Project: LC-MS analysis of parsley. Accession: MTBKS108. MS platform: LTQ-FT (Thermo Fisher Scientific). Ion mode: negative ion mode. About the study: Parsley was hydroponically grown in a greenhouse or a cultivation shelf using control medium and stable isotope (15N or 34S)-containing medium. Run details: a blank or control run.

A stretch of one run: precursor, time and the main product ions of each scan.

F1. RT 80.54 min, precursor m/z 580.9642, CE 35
281.1331  100
330.9826  52
537.5380  48
562.4789  43
491.5278  36
563.3798  35
409.2311  30
534.5711  30
381.1674  29
269.2667  22
535.3627  22
452.3923  20
518.8975  20
544.3283  18
463.2368  16
437.2388  14
536.4937  14
541.0873  11
268.2680  11
484.1569  10
545.5552  9
532.6291  9
319.1331  8
501.3329  8
461.6658  7
482.4431  7
464.4982  6
531.1875  6
510.3666  6
219.0516  5
431.0731  5
397.3157  5
375.4285  4
509.7241  4
493.2947  4
494.2902  3

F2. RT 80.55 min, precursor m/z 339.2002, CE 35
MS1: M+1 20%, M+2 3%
182.9616  100
184.0010  36
185.0714  10
169.9372  10
321.2963  9
322.2599  9
197.0480  7
198.1971  6
225.0681  6
275.3414  5
239.1659  4
276.2623  3
323.2862  3
254.2033  3
268.3105  2
272.2294  2
294.7229  2
199.1343  2
324.9838  2
170.9747  2
241.7814  1

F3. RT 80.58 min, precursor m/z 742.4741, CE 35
505.2657  100
506.2458  43
277.2905  12
696.3087  4
487.2720  4
697.7237  3
464.3784  2
279.2504  2
412.2947  2
594.5771  2
680.1443  2
698.7441  1
711.0563  1

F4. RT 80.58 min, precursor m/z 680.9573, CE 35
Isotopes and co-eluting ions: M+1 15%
268.9651  100
603.2689  74
418.9882  72
280.9966  71
330.9931  71
663.7650  64
661.0140  64
662.4117  61
481.1329  60
622.0348  60
636.7495  59
666.2983  52
612.9852  46
431.3491  39
231.1039  35
626.5396  31
600.4205  30
292.8076  30
279.1940  30
567.5414  28
448.4777  27
581.9706  27
549.4393  24
544.9879  24
637.7606  24
458.5184  24
578.1371  23
270.2967  21
277.2360  20
409.6765  19
531.1693  19
634.3762  18
385.2750  17
592.2363  16
664.7305  16
520.8439  16

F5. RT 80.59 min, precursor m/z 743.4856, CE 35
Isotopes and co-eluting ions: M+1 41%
680.9452  100
509.2983  23
508.3592  21
507.3654  10
709.4478  4
279.0384  4
726.7998  3
685.1467  3
255.2113  3
659.3517  2
664.4149  2
698.8923  2
414.2253  2
724.9253  2
701.0189  2
445.8033  2
634.4382  2
280.1393  2
559.3727  1
695.4252  1
545.4554  1
483.0660  1
728.1668  1
629.2699  1
416.9810  1
723.9413  1
315.1378  1

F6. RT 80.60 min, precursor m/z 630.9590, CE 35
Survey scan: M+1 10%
613.3520  100
485.4274  92
584.3806  54
281.1042  49
460.4728  47
611.1577  36
585.0861  36
461.3618  27
587.1969  27
430.9136  20
443.2994  20
498.8345  20
381.2502  18
612.2389  18
579.8093  15
462.3560  15
331.0474  13
368.8955  13
262.1819  13
570.4058  9
556.7332  9
569.3974  9
435.5353  9
594.3396  8
541.3077  8
319.1251  7
269.0595  7
432.2730  6
597.1346  6
628.5933  6
595.4202  5
586.5779  5
489.8123  5
509.6089  5
388.3875  5
459.2156  5

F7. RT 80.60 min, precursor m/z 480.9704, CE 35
436.3548  100
463.4338  98
331.0469  89
462.3141  75
169.0374  69
435.1087  56
245.0825  51
470.3996  38
437.4422  35
419.2921  28
297.1325  28
434.3414  26
392.4336  25
226.9524  21
344.3578  21
477.2267  21
431.2709  20
280.9721  19
478.3626  19
428.8085  16
218.9314  15
377.1765  15
422.3224  15
413.1404  14
471.2666  13
267.1829  13
381.4503  11
461.1933  11
251.2197  10
364.9146  10
166.9201  9
185.0092  9
309.0547  9
152.9987  8
445.0056  8
252.9696  8

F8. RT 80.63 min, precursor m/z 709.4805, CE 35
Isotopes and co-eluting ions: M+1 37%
279.3069  100
447.3670  10
448.3719  5
691.8323  4
666.4590  3
626.0643  3
281.2909  2
692.4576  2
261.1952  2
606.0947  2
656.3213  1
454.0844  1
624.8500  1
664.0137  1

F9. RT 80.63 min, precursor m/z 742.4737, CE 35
505.2937  100
506.3556  50
412.2418  7
413.3028  5
696.2076  5
276.8039  3
724.5355  2
280.1957  2
486.7553  2
638.1664  2
487.8198  2
680.3069  2
698.6443  2
674.6597  1
721.5450  1
706.1273  1
681.9978  1
433.3930  1

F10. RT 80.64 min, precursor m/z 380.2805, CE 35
335.3586  100
319.2863  83
363.3729  48
345.2437  22
327.3062  14
301.2295  9
352.3968  8
291.3602  6
336.2737  3
365.2664  2
237.2347  2
312.3746  2
294.0286  2
317.2614  1
346.3260  1
193.2103  1
225.1842  1
323.0665  1
277.3068  1
181.2022  1

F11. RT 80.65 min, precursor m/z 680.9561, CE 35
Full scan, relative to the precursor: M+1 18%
481.1754  100
280.9250  54
637.1797  46
319.1355  44
663.4631  43
620.8098  39
381.2411  34
634.7278  34
585.4420  31
431.0769  28
642.2910  27
279.2303  26
507.0081  24
605.5876  22
562.3024  22
513.3986  21
311.3565  20
592.9211  17
626.4246  17
331.0751  16
584.1589  16
644.8015  15
310.2891  14
365.1788  14
596.6702  14
595.1492  13
566.4524  13
451.3851  12
614.7328  11
584.8367  11
539.2856  11
542.1230  11
269.0062  10
347.1913  10
531.1252  10
448.0598  9

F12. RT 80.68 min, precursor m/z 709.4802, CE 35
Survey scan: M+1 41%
279.2459  100
280.3094  32
447.2808  17
448.3284  8
281.2137  3
692.5438  2
664.1835  2
467.3410  2
608.5589  2
700.5493  2
383.6601  1
440.9805  1
689.8422  1
642.7422  1
638.4567  1
669.9848  1

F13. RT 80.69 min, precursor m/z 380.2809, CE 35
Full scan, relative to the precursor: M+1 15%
335.3230  100
363.3174  59
362.2491  35
345.2567  24
327.3241  16
291.3218  10
352.2867  7
225.1515  5
336.1300  4
230.9948  3
299.3239  3
353.4030  3
308.2126  3
312.2069  2
237.1955  2
284.9190  1
321.6902  1
346.1085  1

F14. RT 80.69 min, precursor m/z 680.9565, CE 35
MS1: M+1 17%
330.8948  100
281.0659  81
662.7748  61
381.0338  55
318.9374  50
572.0136  50
511.2985  45
603.0565  39
661.1308  38
577.5327  24
623.1674  23
418.8635  23
532.0999  23
614.9075  22
663.5252  21
251.0663  20
535.2103  19
279.0995  18
637.4947  18
583.5189  18
459.3777  18
653.7044  17
634.0677  16
659.3400  15
431.2291  15
625.1306  14
636.5622  14
367.1072  14
481.1123  14
311.2317  13
523.4531  13
634.8273  12
440.2827  11
321.0286  11
532.8648  10
652.6038  10

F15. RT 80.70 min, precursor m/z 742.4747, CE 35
505.3015  100
506.3323  40
277.2806  7
412.3878  5
724.1840  5
696.1406  4
253.3150  3
414.3931  2
610.8171  2
698.7521  2
617.9525  2
724.9465  2
652.4297  2
733.8411  1
706.0221  1
347.4307  1
305.2821  1
487.5335  1
682.5228  1

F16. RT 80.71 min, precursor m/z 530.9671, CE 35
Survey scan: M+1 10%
281.0060  100
330.9821  66
484.4710  58
512.3865  54
434.3046  50
219.1593  48
473.3888  46
513.4705  41
494.3448  39
169.0843  36
470.2957  35
487.3702  32
486.2386  31
496.1194  29
272.8948  23
456.3479  21
495.1775  21
521.1363  20
503.3517  19
511.0044  18
488.0369  15
301.1582  14
514.5773  14
395.0598  14
491.1345  13
243.0739  13
501.2272  12
475.2694  12
268.9239  11
497.4657  11
340.8711  11
339.2886  11
480.0901  11
417.3175  10
440.1967  10
500.3242  9

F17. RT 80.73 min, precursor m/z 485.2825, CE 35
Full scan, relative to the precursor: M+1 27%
469.3343  100
470.2780  61
280.1638  49
421.3861  41
429.2518  35
428.3065  23
422.4518  9
471.3579  8
413.2389  7
427.4251  7
281.2307  7
430.3210  6
455.3491  6
386.2880  4
467.3504  3
372.3479  2
485.2833  2
414.1815  1
456.3575  1
373.3568  1
265.1567  1

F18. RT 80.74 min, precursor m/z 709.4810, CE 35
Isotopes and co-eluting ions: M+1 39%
279.3080  100
280.3312  28
447.3665  14
448.3145  10
277.2324  5
690.9612  4
408.8165  4
663.8975  3
692.0332  3
429.1220  3
626.0948  2
552.4727  2
657.3959  2
646.1115  2
675.8907  1
595.5820  1
273.9350  1
664.6242  1
610.2209  1
332.1665  1

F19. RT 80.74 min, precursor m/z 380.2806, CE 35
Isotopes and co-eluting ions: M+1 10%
319.3397  100
363.3707  74
362.2217  32
345.2310  32
327.3778  28
291.2490  16
301.3661  11
334.7932  8
336.3505  6
312.2757  5
323.2955  3
328.3096  2
337.1746  2
353.2069  2
193.1437  2
360.8658  2
254.2617  1
231.1722  1
364.2359  1
305.0141  1
250.1528  1

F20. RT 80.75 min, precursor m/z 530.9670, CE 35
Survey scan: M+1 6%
281.1383  100
434.2742  53
331.1837  47
512.2507  43
485.0539  32
381.1702  30
268.9525  24
470.1337  20
391.3257  20
463.0615  17
387.3367  17
494.3246  16
471.1154  15
511.1176  13
355.1348  13
502.7270  12
435.1023  11
495.3345  10
513.3677  9
282.1434  9
514.4042  8
487.5560  8
451.2124  8
228.1487  7
492.0840  7
516.4576  7
441.2939  7
411.9220  6
497.0486  6
230.8561  6
485.7015  6
351.7351  5
467.0956  5
285.2192  5
278.0237  5
324.9022  5

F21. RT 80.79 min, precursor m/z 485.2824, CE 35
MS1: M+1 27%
469.3513  100
470.3337  59
421.4282  46
280.1162  45
429.2956  39
428.3327  24
422.4958  9
471.3531  9
427.4306  8
413.3408  7
430.3611  6
281.1541  5
455.3688  5
386.2899  4
467.3300  3
414.3192  3
265.2458  2
372.2415  2
456.2017  1

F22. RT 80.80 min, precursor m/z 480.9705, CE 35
463.4881  100
331.0517  59
280.9248  52
445.2700  44
437.4664  43
435.3684  33
245.1200  32
436.6998  28
395.2970  16
434.1638  12
462.4803  11
324.2810  10
439.3182  9
253.1082  9
283.1382  9
392.4208  9
290.1834  8
444.2192  7
453.0602  7
281.8766  7
168.9048  7
365.7606  6
443.0799  6
384.3940  6
152.8551  6
171.2011  6
309.9861  5
421.0550  5
461.1899  5
413.1244  5
419.1425  5
420.1421  5
352.9092  5
423.2415  5
433.3865  4
367.1965  4

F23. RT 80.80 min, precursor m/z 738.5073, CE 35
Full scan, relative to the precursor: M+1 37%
279.2613  100
694.3998  22
630.9129  10
476.4772  9
719.6879  9
720.6398  8
633.6417  8
653.8096  8
695.5756  5
702.1389  5
570.3037  5
590.3408  4
454.6757  4
709.0877  3
456.8791  3
667.1039  3
339.3918  2
678.2280  2
718.3748  2
479.9163  2
596.7328  2
418.1411  2
407.4693  2
391.3114  2
389.4092  2
467.3121  2
499.6962  2
578.4734  2
676.7089  2
523.7301  2
646.2254  2
650.9213  2
458.3931  1
531.2771  1
571.0144  1

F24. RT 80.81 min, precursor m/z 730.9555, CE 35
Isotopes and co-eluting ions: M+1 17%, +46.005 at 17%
684.6617  100
495.4260  48
331.1310  45
642.8528  38
531.0713  36
711.4322  33
431.2379  31
667.3542  29
526.9858  27
481.0792  27
621.7883  22
712.5489  22
691.3092  21
269.0258  21
425.3491  19
377.2229  18
271.2316  18
345.2294  17
687.2044  17
318.8494  17
289.2295  16
281.1595  16
515.5327  16
282.2155  16
659.3795  16
468.9054  16
650.5248  16
670.8776  15
339.2354  15
560.4679  14
508.6992  14
699.7631  13
255.3075  13
559.2339  12
558.2784  12
514.3530  11

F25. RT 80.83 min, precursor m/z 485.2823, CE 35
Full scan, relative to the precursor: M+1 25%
469.3323  100
470.3006  58
421.3896  45
280.1508  45
429.2723  38
428.2808  24
422.3513  12
471.2907  10
455.3265  7
413.3898  6
427.2989  6
430.4395  6
281.2167  5
386.2957  4
372.2023  2
414.3480  2
467.5085  1
442.3174  1
466.8149  1
456.3708  1

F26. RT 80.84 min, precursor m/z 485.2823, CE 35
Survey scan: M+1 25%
470.3031  100
469.3276  78
280.1635  54
429.2622  48
421.3611  35
422.3291  32
471.3000  30
428.3165  26
430.3680  19
281.1829  16
413.3166  7
427.4458  6
455.3388  6
414.3268  5
456.2501  4
386.2717  4
372.1793  4
472.4341  3
423.4411  3
467.5036  3
387.2392  2
373.3124  2
431.4177  2
265.1462  2
415.3353  1

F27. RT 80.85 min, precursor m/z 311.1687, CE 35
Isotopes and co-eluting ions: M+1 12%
183.0329  100
293.1508  47
184.0124  14
267.2354  8
249.3043  8
239.2651  8
197.0901  7
211.0984  5
170.1223  5
225.0458  5
269.1137  4
283.3557  4
279.1161  4
212.1812  4
255.2251  4
201.1985  2
223.1637  2
231.1573  2
291.2187  2
265.0813  2
169.1052  1
213.1724  1
237.2196  1
198.0905  1
295.2225  1

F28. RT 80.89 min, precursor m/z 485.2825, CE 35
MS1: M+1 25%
470.3221  100
469.3609  62
280.1904  45
429.3085  39
471.3286  38
422.3244  32
421.4225  28
430.3360  26
428.3117  22
281.1821  17
413.3844  6
456.4238  5
427.2151  4
423.5157  4
455.3758  3
414.3735  3
472.4315  3
386.2614  2
467.2619  2
265.0652  2
431.4288  2
372.3149  2
387.2641  2
373.3009  1
415.3764  1

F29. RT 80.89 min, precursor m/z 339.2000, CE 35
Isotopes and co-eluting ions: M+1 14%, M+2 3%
182.9948  100
321.3597  7
184.1021  7
197.0651  6
170.0794  5
225.0136  4
275.2893  4
295.1886  4
239.0978  3
253.3152  2
198.0981  2
240.1257  2
211.1422  1
323.2162  1

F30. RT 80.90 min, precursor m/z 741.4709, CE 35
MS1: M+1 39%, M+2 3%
505.3680  100
277.3034  6
656.9372  3
722.6730  2
413.2778  2
697.7559  1
253.1807  1
583.0658  1
696.5636  1
478.7465  1
589.0210  1
461.3159  1

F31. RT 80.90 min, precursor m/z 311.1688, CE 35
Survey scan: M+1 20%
183.0075  100
293.2230  45
184.0568  14
266.8518  8
247.2425  6
239.0466  5
225.0959  5
212.1141  4
169.8860  4
211.1264  4
197.0247  4
249.2296  3
255.2607  3
171.0896  3
265.3242  3
201.0723  2
197.9818  2
240.0522  2
279.0285  2
291.2992  2
251.2477  2
275.1898  2
227.1676  2
248.3036  2
226.0630  2
253.2256  1
169.1388  1
185.0883  1
243.1464  1

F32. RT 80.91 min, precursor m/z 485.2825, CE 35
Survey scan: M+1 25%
471.3927  100
470.4472  70
472.3675  63
423.3931  54
430.3863  47
431.2929  32
281.1599  30
280.2097  29
422.3317  25
429.4154  21
282.1426  16
428.6522  13
469.3326  11
457.3484  7
473.3147  6
459.2351  6
415.3324  6
388.2784  5
441.4572  4
443.3390  4
339.1387  3
424.2968  3
387.1882  3
432.2379  3
417.1531  2
451.3824  2
389.0836  2
427.0228  2
456.4285  2
449.3035  2
403.3081  2
191.1372  2
328.6801  2
414.5078  1
413.2980  1
265.9922  1

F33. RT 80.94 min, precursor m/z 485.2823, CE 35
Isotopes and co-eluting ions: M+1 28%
470.3030  100
469.2653  59
280.1691  45
471.3311  39
422.4016  39
429.2697  38
421.3236  25
430.3077  23
428.2620  22
281.1915  19
413.3381  7
455.3853  5
414.2879  5
427.3412  5
456.3211  5
472.2653  3
386.1599  2
431.3166  2
282.2957  2
387.3421  2
264.9590  2
372.2562  2
373.1688  1
467.2187  1
415.4451  1

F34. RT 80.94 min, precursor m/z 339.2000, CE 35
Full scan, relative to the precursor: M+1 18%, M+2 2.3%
182.9393  100
184.0196  9
321.2932  8
197.0876  7
169.9704  6
239.0524  4
225.0929  3
198.0097  3
295.2630  2
240.1444  1
253.2251  1
211.1134  1
323.4029  1

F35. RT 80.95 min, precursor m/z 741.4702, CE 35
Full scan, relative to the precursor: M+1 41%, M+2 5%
505.3364  100
277.1746  11
439.4592  3
694.9875  2
678.2474  1
413.0380  1
483.5471  1

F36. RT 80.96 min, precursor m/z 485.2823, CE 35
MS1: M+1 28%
471.3170  100
472.3427  55
423.3932  44
430.3603  30
431.3506  27
470.2592  24
281.2199  21
282.1485  15
429.3431  13
469.2381  11
280.0935  11
422.1707  10
457.3693  8
416.4728  5
428.2971  3
424.3152  3
415.4144  3
440.7044  3
432.3961  3
365.2848  3
443.3025  3
459.4897  2
427.3529  2
441.4743  2
373.1740  2
460.4587  2
467.1643  2
451.2875  2
420.8506  2
387.1813  2
292.8076  2
473.4766  2
388.1863  2
325.3193  1
266.1133  1
449.3877  1

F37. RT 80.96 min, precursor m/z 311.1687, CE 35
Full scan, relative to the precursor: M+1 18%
182.9429  100
293.2336  38
267.2625  14
183.9829  13
211.1688  6
171.1466  5
212.0263  5
169.9898  5
283.2076  4
239.2604  4
197.0840  4
249.2215  3
279.1765  3
253.1213  3
225.0828  2
265.8249  2
243.0273  1
213.1286  1
227.1310  1
226.0630  1
269.2787  1
240.2425  1

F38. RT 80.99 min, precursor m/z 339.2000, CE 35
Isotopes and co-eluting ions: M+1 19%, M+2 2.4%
182.9564  100
321.1853  8
196.9947  7
183.9784  7
169.9227  6
275.3052  5
239.0806  4
198.1563  3
225.0622  3
295.3060  2
254.1587  2
253.1871  2
212.0204  1
211.0826  1
119.0022  1

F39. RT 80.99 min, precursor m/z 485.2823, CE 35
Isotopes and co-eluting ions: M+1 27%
471.3469  100
472.3715  52
423.4122  51
431.3616  33
281.1129  29
470.3293  27
430.3531  26
280.2140  15
469.2849  12
282.2041  11
422.2823  8
457.5074  6
415.4289  6
432.2435  5
427.3072  5
473.3152  4
467.0379  4
424.2576  4
373.3040  3
347.1958  3
459.3828  3
441.0714  2
273.3302  2
414.0670  2
313.1342  2
456.2319  2
468.1717  2
374.4200  2
443.2976  2
443.9336  2
419.0354  2
454.3883  2
387.2081  2
331.2773  1
421.2892  1
402.4400  1

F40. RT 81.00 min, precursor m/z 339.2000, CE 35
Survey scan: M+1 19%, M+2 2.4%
183.0107  100
183.9993  31
184.9992  14
197.0841  9
170.0334  7
322.3557  7
275.2957  4
198.1111  4
170.9617  4
225.1929  4
239.0851  4
239.9651  3
296.1993  3
254.0575  3
198.9919  2
241.2542  2
324.9858  2
211.1550  2
226.0696  2
295.1299  2
119.1310  1
323.2124  1
172.0012  1
320.0197  1
